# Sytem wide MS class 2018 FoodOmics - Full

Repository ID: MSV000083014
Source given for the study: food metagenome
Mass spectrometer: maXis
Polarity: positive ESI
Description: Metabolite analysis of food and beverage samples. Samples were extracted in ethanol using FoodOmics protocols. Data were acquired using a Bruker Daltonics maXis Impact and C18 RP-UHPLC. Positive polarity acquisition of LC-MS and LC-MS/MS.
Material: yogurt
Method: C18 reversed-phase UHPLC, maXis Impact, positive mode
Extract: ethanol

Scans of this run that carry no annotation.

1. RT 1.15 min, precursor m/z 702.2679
91.0393	4
145.0486	10
163.0590	30
325.1143	15
362.0981	4
365.1054	100
366.1052	4
644.0281	5

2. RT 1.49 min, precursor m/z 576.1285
105.0325	14
192.0320	32
210.0427	39
218.0110	19
228.0545	26
236.0219	44
254.0331	100
255.0352	13
272.0436	30
327.1016	26
345.1119	28
397.0710	44
415.0804	76
416.0835	19

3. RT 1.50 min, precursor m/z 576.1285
105.0327	15
192.0336	24
210.0434	35
218.0124	17
228.0544	23
236.0222	50
254.0333	100
272.0432	27
327.1022	25
345.1128	29
371.0916	10
397.0712	42
415.0814	83
416.0850	17

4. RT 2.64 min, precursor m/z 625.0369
477.9888	5
540.0059	12
558.0170	4
622.0289	100
623.0312	18

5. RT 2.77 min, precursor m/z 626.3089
384.2705	7
393.9722	3
456.9899	3
477.9888	4
478.9930	4
540.0084	4
541.0102	11
559.0158	5
622.0267	6
623.0312	100
624.0336	26

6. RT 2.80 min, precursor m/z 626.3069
241.0821	4
369.1365	3
384.2740	12
385.2743	3
478.9905	5
512.3295	4
541.0065	14
559.0172	5
622.0276	7
623.0323	100
624.0327	26

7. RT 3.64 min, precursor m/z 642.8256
70.0645	4
127.0862	4
155.0804	19
205.0822	7
241.1288	3
284.1247	4
302.1349	100
303.1382	16
304.1394	3
401.2046	3
528.2766	6
629.3294	5

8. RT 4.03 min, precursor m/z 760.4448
86.0956	11
129.1012	12
147.0742	17
185.1637	21
213.1601	17
226.1169	11
244.1273	100
245.1335	13
282.1794	9
300.1921	9
354.2166	14
514.2875	10
514.7826	9
524.3192	13

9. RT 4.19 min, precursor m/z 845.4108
183.1483	100
184.1522	14
188.0688	18
205.0967	22
211.1434	62
212.1473	7
268.1652	10
318.1807	17
355.1969	7
415.2343	72
416.2370	17
743.3665	13
743.8655	8
845.4120	98

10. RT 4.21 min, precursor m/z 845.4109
70.0651	8
183.1480	100
184.1515	9
188.0690	12
205.0967	14
211.1434	43
268.1649	10
318.1817	12
415.2344	50
416.2370	14
484.2378	9
729.3683	7
743.3624	10
845.4116	71

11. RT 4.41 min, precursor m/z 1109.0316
183.1476	20
211.1434	29
212.1017	51
316.1482	13
415.2343	100
416.2383	23
422.2389	13
527.2476	10
845.4084	10
950.9581	38
951.4590	32
951.9637	21
952.4648	10
1109.0330	66

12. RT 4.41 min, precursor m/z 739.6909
86.0951	12
146.0597	16
183.1485	30
188.0700	100
189.0727	17
203.0647	13
205.0967	45
211.1430	23
212.1033	65
213.1059	13
309.1581	13
318.1843	13
415.2317	29
422.2395	13

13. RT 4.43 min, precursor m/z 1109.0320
183.1491	20
184.1078	14
211.1430	40
212.1031	61
309.1540	12
415.2336	100
416.2376	22
527.2462	14
737.3817	16
845.4041	13
950.9573	35
951.4598	30
951.9637	26
1109.0310	48

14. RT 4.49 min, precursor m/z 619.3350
120.0797	86
204.1342	18
217.1334	36
219.1487	100
220.1518	15
227.1024	37
245.1281	23
247.1434	57
326.1715	37
351.2019	22
460.7502	15
477.9892	23
540.0051	54
558.0165	24

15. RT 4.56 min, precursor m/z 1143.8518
86.0948	8
157.1331	27
183.1488	16
185.1283	32
203.1387	6
211.1440	20
298.2123	11
300.1923	100
301.1950	16
399.2608	8
413.2374	12
414.2422	5
1069.3107	5
1143.8522	20

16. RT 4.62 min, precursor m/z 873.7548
159.0920	17
183.1489	56
188.0700	79
205.0967	56
211.1436	41
212.1009	22
318.1805	19
415.2338	100
416.2365	28
605.2570	33
647.3024	14
690.3475	18
718.3398	56
719.3425	24

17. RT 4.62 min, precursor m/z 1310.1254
211.1442	12
415.2344	50
416.2363	12
534.2216	7
546.2753	6
587.2440	6
605.2572	21
606.2598	6
690.3469	12
700.3316	6
718.3413	36
719.3432	14
929.4387	6
1310.1270	100

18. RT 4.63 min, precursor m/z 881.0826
141.1013	18
169.0958	18
183.1477	54
188.0697	68
205.0963	42
211.1433	41
212.1019	27
256.1276	17
318.1809	22
415.2347	100
416.2371	23
605.2560	22
718.3391	36
881.0789	26

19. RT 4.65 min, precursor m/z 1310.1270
183.1497	10
211.1446	19
415.2337	62
416.2396	16
534.2203	10
546.2734	10
605.2579	29
606.2574	9
690.3492	19
691.3444	9
718.3416	41
719.3405	11
1103.0157	8
1310.1259	100

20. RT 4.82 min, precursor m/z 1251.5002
197.1284	38
296.1962	70
340.1619	37
395.2632	37
409.2480	34
537.3014	47
620.3443	37
638.3524	100
639.3529	38
761.7477	36
1142.1166	72
1142.6193	97
1143.1178	62
1143.6171	36

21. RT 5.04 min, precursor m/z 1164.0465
183.1488	44
188.0719	23
205.0996	19
211.1435	44
212.1017	34
318.1807	18
415.2340	100
416.2389	30
534.2216	25
547.2617	17
647.3008	19
876.4214	20
1158.5243	34
1159.5210	25

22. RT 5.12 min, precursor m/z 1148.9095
120.0798	94
136.0744	93
169.1327	65
197.1269	62
211.1431	59
231.1705	67
441.3079	64
693.8431	67
730.9539	68
731.4536	88
798.9103	100
799.4062	92
806.9076	61
1143.5724	51

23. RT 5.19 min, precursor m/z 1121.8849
120.0795	71
136.0750	93
169.1334	99
185.1643	67
197.1278	98
211.1444	63
213.1588	77
231.1697	63
310.2129	97
421.1729	61
441.3078	78
730.9521	100
731.4548	82
1008.5456	68

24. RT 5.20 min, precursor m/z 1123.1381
120.0802	70
136.0744	95
169.1329	80
185.1642	57
197.1274	100
213.1594	72
231.1705	57
310.2121	88
441.3084	81
730.9525	87
731.4547	74
743.7447	56
1008.8838	55
1094.6768	58

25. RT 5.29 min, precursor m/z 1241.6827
441.3080	86
649.3199	84
730.9528	88
731.4520	73
734.3718	79
807.9080	78
808.4099	76
864.4496	90
864.9526	90
920.9899	76
921.4951	85
1131.0735	80
1131.5764	99
1151.6926	100

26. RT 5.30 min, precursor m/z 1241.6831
136.0751	66
211.1431	60
441.3075	84
649.3224	65
730.9518	77
734.3729	72
808.4081	61
864.4505	85
864.9504	66
920.9916	69
1131.0720	67
1131.5731	100
1151.6940	91
1152.6976	56

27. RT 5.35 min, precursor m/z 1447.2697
169.1325	39
197.1282	33
211.1430	40
217.1335	33
226.1550	48
245.1283	36
277.0846	39
441.3083	77
730.9545	100
731.4556	91
1094.6750	53
1095.6749	44
1151.6971	88
1152.6959	71

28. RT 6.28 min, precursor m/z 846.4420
119.0843	51
120.0871	4
129.0548	3
135.0796	24
147.0644	4
281.1392	16
415.2118	47
416.2160	13
437.1942	100
438.1960	9

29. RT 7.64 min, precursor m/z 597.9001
85.0995	8
89.0585	44
102.0666	22
124.0804	23
131.0689	12
133.0843	100
144.0763	29
166.0875	13
177.1105	50
188.1024	9
221.1379	29
333.1889	29
375.1975	10
377.2162	12

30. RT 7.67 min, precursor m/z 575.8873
89.0581	99
133.0862	100
177.1113	92
333.1904	39

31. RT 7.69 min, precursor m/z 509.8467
85.1015	35
89.0594	72
124.0780	32
133.0849	100
144.0748	28
177.1122	94
333.1844	27
367.3174	31
419.2263	29
487.3009	31
507.3290	29

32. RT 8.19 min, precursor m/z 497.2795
285.1697	7
303.1838	19
304.1965	5
309.1119	5
321.1959	5
365.1783	5
441.2179	21
442.2116	11
497.2807	100

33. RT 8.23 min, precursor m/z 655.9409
89.0591	36
133.0871	99
144.0750	51
155.1004	30
166.0870	31
177.1126	100
333.1873	41
377.2137	36
421.2394	44

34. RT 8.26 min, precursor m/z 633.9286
89.0608	49
133.0846	100
144.0758	30
177.1108	33
184.0848	35
289.1646	42
377.2136	37

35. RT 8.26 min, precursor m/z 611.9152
89.0589	58
133.0847	100
144.0740	44
177.1138	45
221.1298	24
289.1622	17
333.1926	36
377.2187	36

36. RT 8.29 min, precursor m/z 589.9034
89.0595	32
133.0858	60
166.0901	41
177.1134	48
184.0725	65
221.1378	33
367.2458	33
377.2157	32
587.5450	100

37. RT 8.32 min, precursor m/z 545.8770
89.0583	60
133.0833	100
177.1100	85

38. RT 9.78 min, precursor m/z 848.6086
238.2508	11
250.2533	100
251.2537	16
264.2685	8
268.2643	12
365.1086	10
488.4818	8
489.4882	4
490.4983	5
506.4949	44
507.4962	26
830.6025	12
831.5963	4

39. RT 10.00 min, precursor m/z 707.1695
184.0724	14
224.0647	6
225.0440	6
285.0127	6
286.0140	6
300.0627	6
355.0689	12
356.0739	9
357.0681	18
359.0252	5
360.0307	5
361.0255	6
365.1064	6
707.1685	100

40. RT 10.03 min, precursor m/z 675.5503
124.9992	5
184.0722	100
185.0744	3
238.2526	5
256.2647	24
274.2722	4
365.1046	6
476.4896	4
494.4935	41
495.4963	14
512.5057	11
513.5039	4

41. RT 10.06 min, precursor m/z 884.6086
884.6069	100

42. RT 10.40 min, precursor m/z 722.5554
184.0738	4
479.3722	2
622.0324	2
722.5566	100

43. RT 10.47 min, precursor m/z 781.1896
184.0745	7
223.0642	6
285.0105	5
299.0628	12
300.0618	9
301.0617	9
355.0692	14
356.0711	11
357.0676	12
358.0689	4
359.0253	6
360.0316	4
361.0315	5
781.1880	100

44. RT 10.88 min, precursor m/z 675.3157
184.0732	45
185.0777	5
507.4041	100
508.4092	22
533.4149	5

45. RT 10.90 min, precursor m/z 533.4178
282.2802	16
318.7911	5
339.2978	6
365.1057	94
366.1091	18
533.4182	100

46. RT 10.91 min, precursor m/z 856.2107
224.0659	12
225.0401	9
299.0629	9
300.0649	10
301.0621	11
355.0705	30
356.0705	14
357.0680	26
360.0316	9
361.0219	8
371.1001	9
373.0963	15
431.0844	8
856.2085	100

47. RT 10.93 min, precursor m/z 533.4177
203.0503	3
282.2791	15
365.1065	100
366.1122	12
367.1100	4
426.7899	6
533.4152	28

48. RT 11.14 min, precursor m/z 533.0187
282.2767	5
365.1056	78
366.1081	12
531.4863	100

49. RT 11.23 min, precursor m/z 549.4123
155.1424	5
193.0144	9
271.1921	5
293.1717	10
299.2190	28
305.1384	8
306.1408	6
321.2042	12
355.2826	10
439.3805	36
440.3864	17
441.3853	6
461.3550	8
549.4144	100

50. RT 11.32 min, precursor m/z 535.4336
236.2402	7
252.2731	7
264.2681	48
265.2719	10
282.2784	27
299.3014	7
318.7951	5
336.8059	5
365.1053	100
366.1078	13
535.4328	19

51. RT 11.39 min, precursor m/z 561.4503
279.1941	4
365.1078	7
559.5188	27
561.4475	100

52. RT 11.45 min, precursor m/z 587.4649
173.9887	4
365.1080	10
585.4481	26
587.4662	100

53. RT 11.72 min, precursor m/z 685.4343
365.1045	7
685.4353	100

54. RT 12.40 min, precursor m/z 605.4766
95.0839	4
195.9687	3
215.9976	3
299.2267	3
327.2533	7
349.2301	3
355.2837	11
356.2917	3
377.2615	7
383.3211	7
495.4404	18
496.4401	3
517.4198	7
605.4766	100

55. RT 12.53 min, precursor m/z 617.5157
365.1042	15
393.9767	8
477.9869	18
540.0045	17
615.5784	20
617.5104	100

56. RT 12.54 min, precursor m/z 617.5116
152.9636	7
237.9781	9
365.0990	8
475.9977	13
477.9850	12
540.0070	22
558.0123	12
615.5818	21
617.5100	100

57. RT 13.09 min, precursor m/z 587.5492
365.1048	10
366.1103	2
587.5500	100

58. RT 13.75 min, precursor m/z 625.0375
477.9891	4
540.0058	12
558.0166	4
622.0292	100
623.0317	18

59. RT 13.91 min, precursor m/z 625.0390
477.9891	4
540.0059	11
558.0168	4
622.0288	100
623.0318	17

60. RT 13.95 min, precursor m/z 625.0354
477.9896	4
540.0060	11
558.0167	4
622.0287	100
623.0318	18

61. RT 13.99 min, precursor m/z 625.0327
477.9889	5
540.0056	12
558.0169	4
622.0290	100
623.0317	18

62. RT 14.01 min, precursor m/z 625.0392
477.9893	4
540.0060	11
558.0178	4
622.0292	100
623.0320	18
